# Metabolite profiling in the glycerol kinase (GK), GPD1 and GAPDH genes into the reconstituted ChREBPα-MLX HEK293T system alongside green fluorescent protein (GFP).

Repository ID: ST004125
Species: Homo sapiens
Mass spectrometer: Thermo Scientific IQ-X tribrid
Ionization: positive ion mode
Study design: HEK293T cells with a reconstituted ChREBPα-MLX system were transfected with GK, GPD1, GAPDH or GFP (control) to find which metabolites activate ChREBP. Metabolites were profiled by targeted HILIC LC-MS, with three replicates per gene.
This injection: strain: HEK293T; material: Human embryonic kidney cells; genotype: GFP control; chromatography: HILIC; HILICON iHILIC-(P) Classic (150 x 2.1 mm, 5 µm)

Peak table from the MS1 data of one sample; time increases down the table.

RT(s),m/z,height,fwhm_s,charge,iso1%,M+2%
91,101.071,8.0e4,10,-,-,-
91,365.158,6.5e4,6,-,-,-
91,328.122,6.1e4,6,-,-,-
93,231.123,4.6e5,7,-,-,-
93,224.128,4.1e5,7,-,-,-
93,185.117,2.8e5,9,-,-,-
93,289.238,2.8e5,167,-,-,-
93,279.170,2.7e5,6,-,-,-
93,253.107,2.7e5,10,-,-,-
93,263.126,2.6e5,7,-,-,-
93,262.074,2.4e5,7,-,-,-
93,177.091,2.0e5,21,-,-,-
93,297.074,1.7e5,6,-,-,-
93,314.106,1.7e5,6,-,-,-
93,129.091,1.7e5,7,-,-,-
93,311.089,1.5e5,6,-,-,-
93,153.055,1.5e5,22,-,-,-
93,283.117,1.4e5,12,-,-,-
93,270.134,1.3e5,12,-,-,-
93,300.144,1.2e5,25,-,-,-
93,279.122,1.2e5,16,-,-,-
93,197.081,1.1e5,10,-,-,-
93,260.095,9.5e4,6,-,-,-
93,388.179,9.3e4,7,-,-,-
93,300.127,9.2e4,6,-,-,-
93,569.313,8.9e4,6,-,-,-
93,281.100,8.0e4,7,-,-,-
93,315.144,7.3e4,6,-,-,-
93,312.144,7.1e4,6,-,-,-
93,331.175,6.7e4,7,-,-,-
93,277.101,6.6e4,9,-,-,-
93,374.164,6.6e4,6,-,-,-
93,355.116,6.4e4,7,-,-,-
93,369.132,5.8e4,9,-,-,-
93,376.196,4.9e4,7,-,-,-
94,194.118,5.5e5,7,-,-,-
94,768.552,4.9e5,6,-,-,-
94,583.255,4.6e5,6,-,-,-
94,790.538,4.6e5,6,1,46,-
94,740.522,4.1e5,7,-,-,-
94,180.102,4.0e5,6,-,-,-
94,752.557,3.6e5,6,-,-,-
94,584.262,3.4e5,7,-,-,-
94,764.522,3.2e5,6,-,-,-
94,774.543,3.1e5,6,-,-,-
94,214.090,2.9e5,6,-,-,-
94,792.552,2.9e5,6,-,-,-
94,271.118,2.6e5,10,-,-,-
94,259.118,2.5e5,9,-,-,-
94,208.133,2.2e5,6,-,-,-
94,776.558,2.0e5,6,-,-,-
94,318.155,1.6e5,12,-,-,-
94,397.272,1.3e5,6,-,-,-
94,200.128,1.1e5,12,-,-,-
94,275.149,9.2e4,6,-,-,-
94,313.127,8.4e4,7,-,-,-
94,194.154,7.6e4,10,-,-,-
94,390.195,7.5e4,9,-,-,-
94,339.143,7.1e4,9,-,-,-
94,309.074,6.9e4,6,-,-,-
94,306.264,6.2e4,7,-,-,-
94,340.176,6.0e4,6,-,-,-
96,171.102,5.5e5,33,-,-,-
96,184.060,4.2e5,6,-,-,-
96,585.270,4.1e5,6,-,-,-
96,149.023,3.3e5,7,-,-,-
96,217.107,3.2e5,6,-,-,-
96,690.507,2.9e5,6,-,-,-
96,288.144,2.2e5,27,-,-,-
96,274.128,1.5e5,7,-,-,-
96,257.102,1.4e5,7,-,-,-
96,702.542,1.4e5,6,-,-,-
96,239.091,1.0e5,9,-,-,-
96,348.148,9.1e4,7,-,-,-
96,194.085,8.2e4,10,-,-,-
96,166.098,8.0e4,9,-,-,-
96,256.126,7.8e4,6,-,-,-
96,236.128,7.7e4,7,-,-,-
96,346.132,7.3e4,10,-,-,-
96,244.126,6.9e4,6,-,-,-
96,156.077,6.7e4,10,-,-,-
96,86.096,6.5e4,10,-,-,-
96,304.139,6.4e4,6,-,-,-
96,295.094,6.1e4,9,-,-,-
97,601.335,4.7e5,6,-,-,-
97,339.290,4.3e5,7,-,-,-
97,341.305,3.4e5,7,-,-,-
97,621.303,2.3e5,6,-,-,-
97,348.184,2.2e5,10,-,-,-
97,223.097,1.9e5,19,-,-,-
97,215.092,1.2e5,7,-,-,-
97,344.171,1.1e5,15,-,-,-
97,262.129,1.0e5,6,-,-,-
97,190.107,1.0e5,10,-,-,-
97,330.155,9.2e4,15,-,-,-
97,265.106,9.1e4,9,-,-,-
97,165.114,7.3e4,10,-,-,-
99,342.239,6.0e5,7,-,-,-
99,258.134,5.3e5,9,-,-,-
99,229.107,5.2e5,9,-,-,-
99,211.097,5.0e5,16,-,-,-
99,599.320,4.1e5,7,-,-,-
99,315.134,4.0e5,6,1,32,-
99,313.238,2.5e5,6,-,-,-
99,332.153,2.4e5,9,-,-,-
99,313.274,1.6e5,6,-,-,-
99,297.243,1.4e5,6,-,-,-
99,141.055,1.0e5,10,-,-,-
100,231.170,6.3e5,6,-,-,-
100,218.139,5.4e5,6,-,-,-
100,304.122,5.2e5,6,-,-,-
100,665.307,4.5e5,9,-,-,-
100,241.107,4.4e5,18,-,-,-
100,555.294,4.2e5,6,-,-,-
100,298.165,2.8e5,6,-,-,-
100,295.227,2.2e5,6,-,-,-
100,297.206,2.2e5,9,-,-,-
100,353.233,2.2e5,6,-,-,-
100,286.201,2.1e5,7,-,-,-
100,171.138,2.0e5,83,-,-,-
100,277.144,1.8e5,12,-,-,-
100,342.191,1.8e5,9,-,-,-
100,328.212,1.7e5,6,-,-,-
100,255.195,1.7e5,13,-,-,-
100,321.207,1.6e5,7,-,-,-
100,349.203,1.5e5,16,-,-,-
100,241.180,1.3e5,22,-,-,-
100,193.086,1.2e5,19,-,-,-
100,365.233,1.1e5,10,-,-,-
100,381.191,1.1e5,16,-,-,-
100,216.123,9.7e4,7,-,-,-
100,310.201,9.1e4,9,-,-,-
102,244.154,6.1e5,7,-,-,-
102,271.190,5.9e5,10,-,-,-
102,814.631,5.8e5,6,-,-,-
102,281.175,5.5e5,13,-,-,-
102,258.170,5.4e5,9,-,-,-
102,332.171,5.1e5,9,-,-,-
102,836.615,5.1e5,6,1,53,-
102,253.180,5.0e5,15,-,-,-
102,295.191,4.9e5,10,-,-,-
102,256.154,4.8e5,6,-,-,-
102,181.086,4.7e5,16,-,-,-
102,796.620,4.7e5,7,-,-,-
102,309.170,4.6e5,13,-,-,-
102,818.606,4.4e5,6,-,-,-
102,300.181,4.4e5,13,-,-,-
102,299.186,4.2e5,13,-,-,-
102,790.575,4.1e5,6,-,-,-
102,295.154,4.0e5,13,-,-,-
102,358.223,3.8e5,7,-,-,-
102,309.206,3.6e5,13,-,-,-
102,820.621,3.3e5,6,-,-,-
102,316.212,3.0e5,9,-,-,-
102,311.222,2.8e5,9,-,-,-
102,344.207,2.6e5,10,-,-,-
102,267.122,2.4e5,27,-,-,-
102,314.196,2.4e5,9,-,-,-
102,313.201,2.4e5,10,-,-,-
102,242.139,2.3e5,6,-,-,-
102,351.217,2.2e5,10,-,-,-
102,307.154,2.2e5,12,-,-,-
102,367.212,2.1e5,12,-,-,-
102,270.170,2.1e5,6,-,-,-
102,339.217,2.1e5,7,-,-,-
102,337.201,2.1e5,13,-,-,-
102,277.180,2.0e5,7,-,-,-
102,321.170,2.0e5,15,-,-,-
102,191.107,1.9e5,21,-,-,-
102,383.243,1.8e5,6,-,-,-
102,353.196,1.8e5,13,-,-,-
102,263.164,1.8e5,13,-,-,-
102,221.154,1.7e5,15,-,-,-
102,293.211,1.7e5,9,-,-,-
102,279.196,1.6e5,7,-,-,-
102,381.228,1.6e5,10,-,-,-
102,328.176,1.5e5,19,-,-,-
102,365.196,1.5e5,10,-,-,-
102,335.186,1.5e5,10,-,-,-
102,383.206,1.5e5,18,-,-,-
102,358.186,1.4e5,18,-,-,-
102,372.202,1.4e5,9,-,-,-
102,284.149,1.3e5,13,-,-,-
102,379.212,1.2e5,7,-,-,-
102,351.180,1.2e5,21,-,-,-
102,149.133,1.1e5,12,-,-,-
102,210.112,9.1e4,9,-,-,-
102,363.218,8.9e4,12,-,-,-
103,84.509,6.3e5,7,-,-,-
103,780.553,6.2e5,7,1,48,-
103,742.575,6.2e5,7,1,49,-
103,774.599,6.1e5,7,1,48,-
103,195.102,5.9e5,16,-,-,-
103,163.133,5.7e5,6,-,-,-
103,293.175,4.8e5,10,-,-,-
103,265.144,4.8e5,12,-,-,-
103,314.160,4.8e5,6,-,-,-
103,330.191,4.6e5,9,-,-,-
103,84.511,4.4e5,7,-,-,-
103,249.149,3.7e5,12,-,-,-
103,239.164,3.6e5,9,-,-,-
103,323.186,3.5e5,13,-,-,-
103,87.399,3.5e5,6,-,-,-
103,84.285,3.4e5,7,-,-,-
103,346.186,3.4e5,12,-,-,-
103,339.180,3.3e5,12,-,-,-
103,325.165,3.2e5,10,-,-,-
103,84.620,2.9e5,6,-,-,-
103,307.191,2.7e5,13,-,-,-
103,212.165,2.5e5,9,-,-,-
103,230.139,2.5e5,9,-,-,-
103,360.239,2.2e5,9,-,-,-
103,87.401,2.2e5,6,-,-,-
103,311.149,2.2e5,22,-,-,-
103,388.233,2.1e5,9,-,-,-
103,235.169,2.1e5,13,-,-,-
103,290.196,2.1e5,18,-,-,-
103,293.138,1.9e5,10,-,-,-
103,343.212,1.9e5,12,-,-,-
103,199.133,1.8e5,18,-,-,-
103,337.164,1.7e5,15,-,-,-
103,369.228,1.6e5,12,-,-,-
103,257.175,1.6e5,9,-,-,-
103,397.223,1.2e5,10,-,-,-
103,418.244,1.2e5,12,-,-,-
103,357.228,1.1e5,10,-,-,-
105,225.112,6.5e5,27,-,-,-
105,720.553,6.4e5,6,1,46,-
105,692.523,6.4e5,4,-,-,-
105,754.537,6.1e5,6,1,33,-
105,311.185,5.6e5,12,-,-,-
105,207.138,5.3e5,16,-,-,-
105,81.396,5.3e5,6,-,-,-
105,341.196,4.6e5,13,-,-,-
105,181.122,4.6e5,16,-,-,-
105,279.159,4.5e5,12,-,-,-
105,374.218,4.2e5,10,-,-,-
105,235.133,4.1e5,16,-,-,-
105,299.149,4.1e5,16,-,-,-
105,770.510,3.3e5,10,-,-,-
105,125.096,3.3e5,19,-,-,-
105,81.506,3.2e5,6,-,-,-
105,302.160,3.1e5,22,-,-,-
105,123.117,3.0e5,16,-,-,-
105,329.196,3.0e5,9,-,-,-
105,798.540,2.7e5,9,1,39,-
105,183.137,2.6e5,10,-,-,-
105,107.086,2.6e5,24,-,-,-
105,297.133,2.5e5,10,-,-,-
105,184.073,2.5e5,7,-,-,-
105,346.223,2.5e5,12,-,-,-
105,360.202,2.3e5,13,-,-,-
105,155.070,2.3e5,28,-,-,-
105,221.117,2.2e5,25,-,-,-
105,265.180,2.2e5,12,-,-,-
105,355.212,2.1e5,12,-,-,-
105,285.133,2.1e5,30,-,-,-
105,796.526,2.0e5,7,-,-,-
105,320.207,1.8e5,12,-,-,-
105,207.102,1.8e5,22,-,-,-
105,165.127,1.8e5,12,-,-,-
105,404.229,1.7e5,9,-,-,-
105,355.175,1.7e5,12,-,-,-
105,147.117,1.7e5,7,-,-,-
105,223.169,1.7e5,10,-,-,-
105,175.112,1.6e5,13,-,-,-
105,222.113,1.6e5,6,-,-,-
105,111.044,1.5e5,27,-,-,-
105,304.212,1.4e5,12,-,-,-
105,341.159,1.4e5,15,-,-,-
105,217.122,1.3e5,10,-,-,-
105,385.223,1.2e5,7,-,-,-
105,189.128,1.1e5,10,-,-,-
105,399.261,1.0e5,10,-,-,-
105,637.275,1.0e5,10,-,-,-
105,399.238,9.8e4,12,-,-,-
105,376.197,9.6e4,9,-,-,-
105,231.123,9.6e4,22,-,-,-
106,255.159,6.6e5,13,-,-,-
106,243.123,6.3e5,22,-,-,-
106,315.181,6.0e5,7,-,-,-
106,167.107,5.7e5,21,-,-,-
106,251.164,5.4e5,13,-,-,-
106,313.165,4.8e5,12,-,-,-
106,113.060,4.5e5,22,-,-,-
106,205.122,4.1e5,10,-,-,-
106,215.092,3.9e5,6,-,-,-
106,227.092,3.7e5,7,-,-,-
106,327.180,3.6e5,10,-,-,-
106,279.094,3.5e5,9,-,-,-
106,169.122,3.5e5,15,-,-,-
106,243.159,3.3e5,16,-,-,-
106,151.112,3.1e5,22,-,-,-
106,237.112,2.9e5,19,-,-,-
106,334.186,2.9e5,16,-,-,-
106,376.234,2.9e5,10,-,-,-
106,327.217,2.6e5,12,-,-,-
106,320.171,2.3e5,25,-,-,-
106,204.123,2.3e5,15,-,-,-
106,93.070,2.0e5,22,-,-,-
106,99.080,2.0e5,19,-,-,-
106,219.138,1.9e5,15,-,-,-
106,357.191,1.9e5,15,-,-,-
106,149.096,1.7e5,21,-,-,-
106,187.112,1.4e5,7,-,-,-
106,390.213,1.4e5,13,-,-,-
106,233.117,1.4e5,12,-,-,-
106,264.144,1.3e5,28,-,-,-
106,233.154,1.3e5,12,-,-,-
106,343.175,1.3e5,25,-,-,-
106,371.207,1.2e5,9,-,-,-
106,143.107,1.2e5,24,-,-,-
106,359.207,1.1e5,10,-,-,-
106,329.160,1.1e5,27,-,-,-
107,157.086,6.1e5,7,-,-,-
107,237.133,6.0e5,6,-,-,-
107,215.128,5.9e5,7,-,-,-
107,213.149,5.4e5,13,-,-,-
107,109.101,4.9e5,16,-,-,-
107,209.154,4.7e5,10,-,-,-
107,190.053,4.4e5,6,-,-,-
107,281.138,4.0e5,16,-,-,-
107,99.044,3.9e5,9,-,-,-
107,177.127,3.6e5,15,-,-,-
107,273.170,3.3e5,10,-,-,-
107,287.186,3.1e5,12,-,-,-
107,261.133,2.9e5,6,-,-,-
107,135.117,2.6e5,15,-,-,-
107,125.060,2.2e5,25,-,-,-
107,262.129,2.1e5,6,-,-,-
107,153.127,1.9e5,12,-,-,-
107,135.080,1.9e5,15,-,-,-
107,191.143,1.7e5,13,-,-,-
107,133.101,1.6e5,16,-,-,-
107,161.096,1.4e5,16,-,-,-
107,369.191,1.2e5,24,-,-,-
109,227.164,6.5e5,6,-,-,-
109,139.112,6.2e5,13,-,-,-
109,199.097,4.8e5,21,-,-,-
109,466.330,4.5e5,6,-,-,-
109,101.060,4.3e5,15,-,-,-
109,273.133,4.0e5,9,-,-,-
109,273.091,3.8e5,6,-,-,-
109,276.144,3.0e5,13,-,-,-
109,198.149,2.8e5,6,-,-,-
109,151.075,2.7e5,19,-,-,-
109,228.123,2.6e5,6,-,-,-
109,275.149,2.5e5,7,-,-,-
109,232.154,2.5e5,7,-,-,-
109,246.134,2.5e5,10,-,-,-
109,311.089,2.3e5,9,-,-,-
109,217.155,2.2e5,10,-,-,-
109,289.201,1.9e5,7,-,-,-
109,514.287,1.8e5,6,-,-,-
109,119.086,1.7e5,16,-,-,-
109,113.096,1.6e5,6,-,-,-
109,406.244,1.6e5,6,-,-,-
109,127.112,1.3e5,15,-,-,-
109,303.180,1.2e5,15,-,-,-
109,283.094,1.2e5,7,-,-,-
109,262.111,1.1e5,12,-,-,-
109,159.117,1.0e5,12,-,-,-
109,137.133,9.8e4,9,-,-,-
109,249.112,9.1e4,22,-,-,-
109,81.070,8.7e4,12,-,-,-
110,259.154,6.2e5,9,-,-,-
110,201.112,5.4e5,7,-,-,-
110,185.117,3.5e5,18,-,-,-
110,332.164,3.3e5,7,-,-,-
110,202.107,3.1e5,7,-,-,-
110,127.075,3.0e5,10,-,-,-
110,331.175,3.0e5,7,-,-,-
110,173.117,2.8e5,10,-,-,-
110,187.097,2.5e5,15,-,-,-
110,362.218,2.3e5,12,-,-,-
110,729.591,2.3e5,6,-,-,-
110,385.245,2.1e5,10,-,-,-
110,317.196,2.0e5,6,-,-,-
110,231.159,1.8e5,9,-,-,-
110,97.101,1.6e5,9,-,-,-
110,237.124,1.4e5,7,-,-,-
110,264.181,1.3e5,12,-,-,-
110,334.223,1.2e5,9,-,-,-
110,369.132,1.1e5,7,-,-,-
110,224.128,1.1e5,10,-,-,-
110,218.102,9.7e4,6,-,-,-
110,353.158,9.5e4,7,-,-,-
112,162.058,6.5e5,7,-,-,-
112,261.170,4.1e5,7,-,-,-
112,167.070,3.5e5,12,-,-,-
112,402.234,3.2e5,6,-,-,-
112,254.160,3.1e5,9,-,-,-
112,526.293,2.9e5,6,-,-,-
112,314.208,2.9e5,10,-,-,-
112,158.081,2.4e5,6,-,-,-
112,127.056,1.9e5,6,-,-,-
112,129.055,1.2e5,6,-,-,-
112,274.176,1.1e5,10,-,-,-
112,271.118,1.1e5,9,-,-,-
112,173.081,9.5e4,7,-,-,-
